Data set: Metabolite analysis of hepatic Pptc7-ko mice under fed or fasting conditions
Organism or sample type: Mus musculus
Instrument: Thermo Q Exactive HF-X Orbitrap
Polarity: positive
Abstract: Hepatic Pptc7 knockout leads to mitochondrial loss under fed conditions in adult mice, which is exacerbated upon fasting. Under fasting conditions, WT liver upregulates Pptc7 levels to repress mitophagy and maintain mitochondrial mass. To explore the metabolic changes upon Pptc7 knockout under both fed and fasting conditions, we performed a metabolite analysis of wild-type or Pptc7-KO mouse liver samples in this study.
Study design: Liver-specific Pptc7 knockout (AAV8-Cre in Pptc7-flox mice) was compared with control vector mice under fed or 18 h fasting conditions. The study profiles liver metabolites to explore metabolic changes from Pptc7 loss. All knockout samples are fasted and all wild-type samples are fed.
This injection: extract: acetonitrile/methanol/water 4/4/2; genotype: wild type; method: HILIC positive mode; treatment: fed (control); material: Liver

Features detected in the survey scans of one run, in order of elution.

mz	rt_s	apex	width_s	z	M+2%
158.0561	653	4.8e5	4	-	-
172.0605	653	3.2e5	5	-	-
289.1757	654	8.8e5	9	1	-
147.6204	654	8.1e5	5	-	-
148.5028	654	7.9e5	4	-	-
176.0797	654	6.1e5	4	-	-
249.1080	654	5.2e5	4	-	-
700.0991	654	4.4e5	4	-	-
132.0657	654	4.2e5	18	-	-
324.0590	654	2.8e5	4	-	-
342.1394	654	2.5e5	5	-	-
321.1656	654	2.3e5	8	-	-
256.0928	654	2.2e5	4	-	-
487.1162	654	2.2e5	3	-	-
131.0471	654	2.2e5	5	-	-
315.1298	654	1.9e6	5	1	-
291.1550	654	1.3e6	5	1	-
272.0799	654	9.7e5	4	-	-
328.1390	654	9.7e5	5	1	-
542.0685	654	6.5e5	4	-	-
226.0376	654	4.6e5	4	-	-
310.1326	654	3.9e5	13	-	-
260.1605	654	3.7e5	4	-	-
615.1552	654	2.6e5	4	-	-
254.0692	654	2.3e5	4	-	-
538.0469	654	2.2e5	4	-	-
172.0717	655	1.8e6	4	-	-
462.0914	655	1.0e6	4	1	-
147.9422	655	9.2e5	3	-	-
379.0847	655	5.6e5	4	-	-
310.1132	655	5.6e5	5	-	-
146.0815	655	5.5e5	16	-	-
564.0511	655	4.3e5	4	-	-
116.0346	655	4.0e5	7	-	-
215.1391	655	2.9e5	6	-	-
434.2249	655	2.4e5	3	-	-
374.1293	655	1.9e6	4	1	-
332.5618	655	1.1e6	4	2	-
257.0897	655	7.8e5	4	-	-
111.0556	655	7.1e5	3	-	-
154.1339	655	4.8e5	5	-	-
284.1257	655	3.8e5	6	-	-
428.2045	655	3.5e5	4	-	-
74.0243	655	3.0e5	6	-	-
724.0834	655	2.9e5	4	-	-
276.1191	655	2.5e5	5	-	-
702.0724	655	2.5e5	4	-	-
114.0665	657	2.6e6	15	1	-
129.0660	657	1.2e6	9	-	-
120.0658	657	1.1e6	6	-	-
70.0294	657	6.1e5	4	-	-
87.0559	657	5.6e5	9	-	-
379.1279	657	3.2e5	5	-	-
83.0610	657	2.7e6	25	-	-
298.0968	657	2.4e6	5	1	-
112.0397	657	1.4e6	4	-	-
124.0872	657	1.3e6	20	-	-
809.5227	657	4.4e5	5	-	-
147.1923	657	3.1e5	7	-	-
356.1338	657	2.4e5	4	-	-
399.1331	657	2.1e5	4	-	-
168.0767	658	7.5e5	11	-	-
233.1497	658	4.2e5	5	-	-
250.0930	658	3.0e5	7	-	-
117.0662	658	2.3e6	12	1	-
145.0609	658	1.7e6	4	1	-
347.1562	658	1.4e6	5	-	-
157.0608	658	1.2e6	11	-	-
130.0864	658	1.0e6	6	-	-
260.0530	658	8.7e5	5	-	-
247.0938	659	1.5e6	4	-	-
335.0735	659	1.0e6	4	1	-
559.1584	659	9.0e5	4	1	-
258.1336	659	9.0e5	5	-	-
504.0252	659	6.8e5	4	-	-
242.1151	659	6.4e5	4	-	-
190.1074	659	6.2e5	6	-	-
323.1447	659	6.1e5	5	-	-
392.1486	659	5.7e5	5	-	-
261.1445	659	4.5e5	5	-	-
351.0589	659	4.5e5	4	-	-
348.4907	659	4.3e5	4	-	-
689.0650	659	3.9e5	4	-	-
637.1359	659	3.5e5	4	-	-
182.0812	659	2.8e5	6	-	-
174.0873	659	2.5e5	15	-	-
138.1278	659	2.2e5	11	-	-
335.1021	659	2.1e5	2	-	-
76.0400	660	1.5e6	4	-	-
258.1088	660	1.4e6	5	1	-
717.1155	660	9.7e5	4	1	-
219.0976	660	7.3e5	5	-	-
347.6448	660	3.5e5	3	-	-
320.1326	660	2.7e5	4	-	-
99.0558	660	2.3e5	12	-	-
688.1369	660	2.3e5	4	-	-
266.0883	660	1.4e6	5	-	-
305.1454	660	1.1e6	4	-	-
321.1405	660	5.9e5	4	-	-
287.1348	660	5.1e5	4	-	-
244.1408	660	5.0e5	4	-	-
118.1229	660	4.7e5	24	-	-
351.0962	660	4.7e5	4	-	-
248.1127	660	4.0e5	4	-	-
386.0265	660	3.7e5	4	-	-
700.1755	660	3.5e5	3	-	-
305.1706	660	3.4e5	4	-	-
288.1432	660	2.9e5	4	-	-
333.5333	660	2.8e5	4	-	-
303.1297	660	2.5e5	4	-	-
332.7427	660	2.3e5	4	-	-
248.0952	661	2.8e6	5	1	-
401.2143	661	2.0e6	10	1	-
245.1244	661	1.7e6	4	1	-
375.0943	661	1.3e6	4	-	-
259.1401	661	6.3e5	4	-	-
367.0658	661	5.7e5	12	1	-
217.1296	661	5.3e5	5	-	-
144.0769	661	4.0e5	4	-	-
448.0297	661	3.4e5	4	-	-
231.0687	661	3.1e5	3	-	-
219.1339	661	2.8e5	7	-	-
392.0340	661	2.6e5	5	-	-
405.1440	661	2.6e5	6	-	-
137.0589	661	2.5e5	8	-	-
220.1180	661	2.4e5	5	-	-
264.1011	661	2.4e5	5	-	-
318.3002	661	2.3e5	28	-	-
100.0874	662	2.4e6	22	-	-
157.0744	662	1.4e6	6	1	-
164.0918	662	1.3e6	5	1	-
262.1285	662	9.1e5	6	1	-
360.2014	662	7.9e5	6	1	-
355.1214	662	6.2e5	4	-	-
95.0609	662	4.4e5	8	-	-
82.0530	662	2.2e5	4	-	-
106.0867	662	1.9e6	18	-	-
178.1073	662	8.8e5	12	-	-
150.0585	662	7.0e5	4	-	-
133.0319	662	5.9e5	4	-	-
157.1699	662	4.4e5	14	-	-
120.0478	662	3.4e5	11	-	-
120.0810	662	2.7e5	17	-	-
112.0873	662	2.3e5	8	-	-
266.1233	663	5.4e5	6	-	-
268.1291	663	4.7e5	4	-	-
308.1452	663	3.3e5	4	-	-
360.1879	663	2.2e5	5	-	-
108.0560	663	1.2e6	7	1	-
177.0637	663	8.1e5	3	-	-
416.1549	663	8.0e5	9	1	-
260.1494	663	4.9e5	5	-	-
460.2694	663	4.5e5	9	1	-
230.2478	663	4.4e5	17	-	-
263.1601	663	4.1e5	5	-	-
229.1183	663	3.8e5	14	-	-
198.0486	663	3.2e5	3	-	-
389.1777	663	3.2e5	4	-	-
146.9804	663	3.1e5	7	-	-
473.2647	663	3.1e5	10	-	-
750.5222	663	3.1e5	8	1	-
369.0611	663	2.8e5	10	-	-
849.1522	663	2.6e5	5	1	-
250.1284	663	2.6e5	5	-	-
213.1232	663	2.4e5	12	-	-
411.1180	663	2.4e5	2	-	-
297.1445	663	2.4e5	15	-	-
158.0560	663	2.3e5	3	-	-
394.1708	663	2.2e5	7	-	-
338.1560	663	2.1e5	3	-	-
112.0509	664	1.2e6	4	-	-
708.5118	664	6.6e5	5	1	18
653.1317	664	6.0e5	4	1	-
144.9823	664	5.4e5	7	-	-
722.5102	664	4.8e5	12	-	-
155.0815	664	3.1e5	5	-	-
241.1546	664	2.2e5	28	-	-
345.1057	664	2.1e5	5	-	-
631.1498	664	2.5e6	4	1	6
332.1452	664	2.4e6	4	-	-
288.2532	664	6.2e5	18	-	-
274.1285	664	5.9e5	5	-	-
346.0407	664	3.4e5	4	-	-
142.9386	664	2.9e5	6	-	-
199.9992	664	2.5e5	11	-	-
244.2636	664	2.2e5	17	-	-
141.0659	664	2.1e5	24	-	-
347.1560	665	2.2e6	7	1	-
824.5228	665	1.1e6	4	1	-
324.1287	665	9.1e5	4	1	-
113.0713	665	7.5e5	3	-	-
185.0921	665	7.5e5	5	-	-
538.0836	665	5.6e5	4	-	-
163.0731	665	5.3e5	5	-	-
190.0823	665	3.8e5	4	-	-
240.0533	665	3.7e5	4	-	-
319.1141	665	3.6e5	3	-	-
183.9650	665	2.5e5	6	-	-
412.1632	665	7.1e5	4	1	-
184.0581	665	6.9e5	5	-	-
361.1965	665	4.3e5	4	-	-
318.1292	665	2.5e5	3	-	-
177.1000	665	2.2e5	4	-	-
236.1493	665	2.1e5	4	-	-
752.5011	666	1.7e6	4	1	19
382.1525	666	1.1e6	5	1	-
361.1827	666	4.1e5	4	-	-
70.0658	666	3.4e5	7	-	-
346.1855	666	2.6e5	10	-	-
378.2118	666	2.6e5	6	-	-
617.0997	666	2.4e5	5	-	-
168.0322	666	2.1e5	3	-	-
721.5069	667	9.7e5	12	-	-
738.5223	667	7.4e5	5	1	11
151.1442	667	6.5e5	5	-	-
216.0631	667	6.1e5	4	-	-
304.5181	667	4.6e5	3	-	-
161.9410	667	4.3e5	2	-	-
162.2097	667	4.1e5	5	-	-
303.8280	667	4.1e5	3	-	-
504.2594	667	3.2e5	4	1	-
155.9493	667	2.4e5	2	-	-
334.5808	667	2.3e5	4	-	-
198.0849	667	2.2e6	2	-	-
72.0451	667	8.6e5	5	-	-
214.0587	667	5.8e5	2	-	-
303.1549	667	5.0e5	4	-	-
206.0400	667	4.6e5	3	-	-
241.0495	667	2.7e5	5	-	-
173.0921	668	1.0e6	7	-	-
116.1073	668	4.7e5	19	-	-
178.0585	668	3.8e5	8	-	-
245.1858	668	3.2e5	6	-	-
276.1190	668	2.5e5	6	-	-
186.0760	668	2.5e5	4	-	-
191.0662	669	5.1e5	7	-	-
486.1121	669	3.1e5	3	-	-
444.0316	670	9.3e5	4	-	-
590.0895	670	4.3e5	4	-	-
117.7731	670	3.9e5	5	-	-
118.4014	670	3.8e5	6	-	-
693.0421	670	2.2e5	3	-	-
128.0707	670	1.9e6	5	1	-
119.0836	670	1.6e6	5	-	-
671.0612	670	1.3e6	3	1	-
134.0812	670	1.3e6	6	-	-
347.0249	670	9.2e5	5	1	-
80.0501	670	5.7e5	5	-	-
369.0069	670	3.8e5	4	-	-
242.1149	670	2.8e5	4	-	-
342.0697	670	2.6e5	3	-	-
213.0158	670	2.5e5	3	-	-
196.0636	670	2.2e5	4	-	-
141.1022	670	2.1e5	5	-	-
82.0658	671	2.2e6	5	1	-
304.1390	671	2.1e6	4	1	-
69.0342	671	5.1e5	5	-	-
244.0944	671	4.8e5	4	-	-
532.2911	671	4.7e5	5	-	-
562.1546	671	2.4e5	4	-	-
97.0289	672	1.4e6	4	-	-
729.0455	672	4.7e5	3	-	-
905.0774	672	2.9e5	3	-	-
176.1281	672	2.7e5	4	-	-
135.0475	672	2.3e5	3	-	-
307.1323	672	2.2e5	4	-	-
332.1702	672	1.7e6	5	1	-
152.0707	672	2.6e5	19	-	-
522.2032	672	2.2e5	6	-	-
603.0235	673	1.6e6	4	1	-
422.0360	673	9.8e5	4	-	-
76.0400	673	6.0e5	26	-	-
581.0419	673	4.7e5	4	-	-
140.0019	673	3.4e5	28	-	-
156.1019	673	2.4e5	3	-	-
320.1706	673	2.1e5	4	-	-
625.0052	674	2.8e5	2	-	-
84.0814	674	2.4e5	5	-	-
161.6073	674	2.4e6	2	-	-
162.6189	674	2.4e6	2	-	-
165.1196	674	6.3e5	6	-	-
240.0898	674	4.7e5	8	-	-
129.1024	674	4.1e5	26	-	-
167.1544	674	2.5e5	10	-	-
161.0647	675	5.7e5	6	-	-
472.0009	675	3.4e5	3	-	-
378.1160	675	2.3e5	8	-	-
184.0945	676	2.2e6	5	-	-
855.0662	676	1.1e6	4	-	-
339.0698	676	3.3e5	3	-	-
103.0394	676	1.6e6	8	-	-
102.0918	676	1.5e6	8	-	-
175.1078	676	1.3e6	6	-	-
85.0290	676	4.6e5	7	-	-
654.0607	677	4.0e5	3	-	-
162.1673	677	2.1e5	6	-	-
164.1197	677	9.7e5	8	-	-
776.0836	677	9.2e5	4	-	-
358.1130	677	5.8e5	5	-	-
798.0640	677	2.7e5	3	-	-
371.0362	678	1.2e6	3	-	-
697.1011	678	8.8e5	3	-	-
162.1511	678	6.9e5	8	-	-
543.0507	678	6.7e5	3	-	-
180.0869	678	5.2e5	4	-	-
622.0322	678	3.9e5	3	-	-
262.1033	678	3.6e5	5	-	-
216.9849	678	3.5e5	6	-	-
345.0346	679	2.6e6	3	-	-
162.0765	679	1.9e6	6	-	-
521.0683	679	1.3e6	3	-	-
192.0501	679	1.3e6	4	-	-
220.0817	679	8.8e5	13	-	-
332.1566	679	7.5e5	3	-	-
367.0164	679	6.3e5	3	-	-
388.9984	679	5.0e5	4	-	-
238.0922	679	4.2e5	7	-	-
250.9983	679	3.6e5	4	-	-
190.0476	679	3.5e5	3	-	-
561.0118	679	2.5e5	3	-	-
564.1104	679	2.4e5	4	-	-
470.1440	679	2.3e5	10	-	-
244.1292	679	2.3e5	3	-	-
302.1597	679	2.3e5	9	-	-
195.0030	679	2.3e6	3	-	-
746.0983	679	7.7e5	4	-	-
259.1652	679	3.4e5	5	-	-
123.0556	680	3.0e6	8	-	-
130.0500	680	1.9e6	7	-	-
212.0953	680	4.5e5	6	-	-
138.0551	680	3.1e5	7	-	-
208.0640	680	2.8e5	3	-	-
350.1810	680	2.6e5	4	-	-
76.0764	681	1.6e6	6	-	-
302.0635	681	8.7e5	4	-	-
344.1340	681	6.6e5	4	-	-
284.0532	681	5.8e5	6	-	-
176.1032	681	3.0e5	6	-	-
233.1496	681	2.8e5	6	-	-
178.1075	681	2.4e5	31	-	-
332.1703	681	2.2e6	4	1	-
128.0708	681	1.5e6	4	-	-
444.0317	681	1.2e6	3	-	-
282.1005	681	1.1e6	4	-	-
766.5171	681	1.1e6	3	1	-
309.1293	681	9.5e5	6	1	-
247.0939	681	9.1e5	6	-	-
134.1176	681	8.2e5	9	-	-
303.1549	681	8.0e5	4	-	-
69.0342	681	7.6e5	4	-	-
160.0970	681	6.2e5	5	-	-
304.1757	681	6.0e5	10	-	-
129.0661	681	4.2e5	7	-	-
201.1236	681	3.4e5	4	-	-
309.0946	681	3.1e5	8	-	-
348.1651	681	2.8e5	3	-	-
171.0766	681	2.1e5	6	-	-
238.0452	682	2.6e6	4	-	-
152.0707	682	2.1e6	5	1	-
198.0527	682	1.8e6	4	-	-
606.0849	682	1.7e6	3	1	-
431.1192	682	5.4e5	3	-	-
722.5103	682	4.1e5	17	-	-
422.0360	682	3.7e5	6	-	-
127.0868	682	3.6e5	3	-	-
80.0501	682	3.6e5	6	-	-
643.0928	682	3.1e5	4	-	-
518.2747	682	2.8e5	4	-	-
628.0670	682	2.6e5	3	-	-
204.0868	682	2.5e5	6	-	-
254.0189	682	2.4e5	4	-	-
184.0903	682	2.3e5	8	-	-
318.3002	682	2.2e5	10	-	-
275.1348	682	2.2e5	4	-	-
252.1078	683	2.5e6	4	1	-
100.0874	683	2.2e6	3	-	-
172.0716	683	1.3e6	4	-	-
106.0867	683	1.2e6	4	-	-
111.0557	683	1.2e6	4	-	-
234.0973	683	8.3e5	4	-	-
148.0969	683	6.9e5	6	-	-
405.0098	683	3.8e5	5	-	-
116.0710	683	1.3e6	4	-	-
274.1870	683	3.6e5	3	-	-
258.1101	684	2.7e6	7	1	-
288.1442	684	2.1e6	6	1	-
90.0555	684	1.9e6	6	-	-
306.0756	684	1.3e6	5	1	-
655.1699	684	1.0e6	4	1	16
276.1556	684	9.2e5	5	1	-
473.2648	684	2.9e5	33	-	-
236.0951	684	2.8e5	4	-	-
289.8461	684	2.6e5	5	-	-
101.0714	685	5.4e5	6	-	-
302.2324	685	3.5e5	7	-	-
328.0569	685	2.3e5	4	-	-
290.4797	685	8.1e5	6	1	-
146.0924	685	7.7e5	33	-	-
289.8360	685	7.6e5	4	1	-
85.0290	685	3.5e5	7	-	-
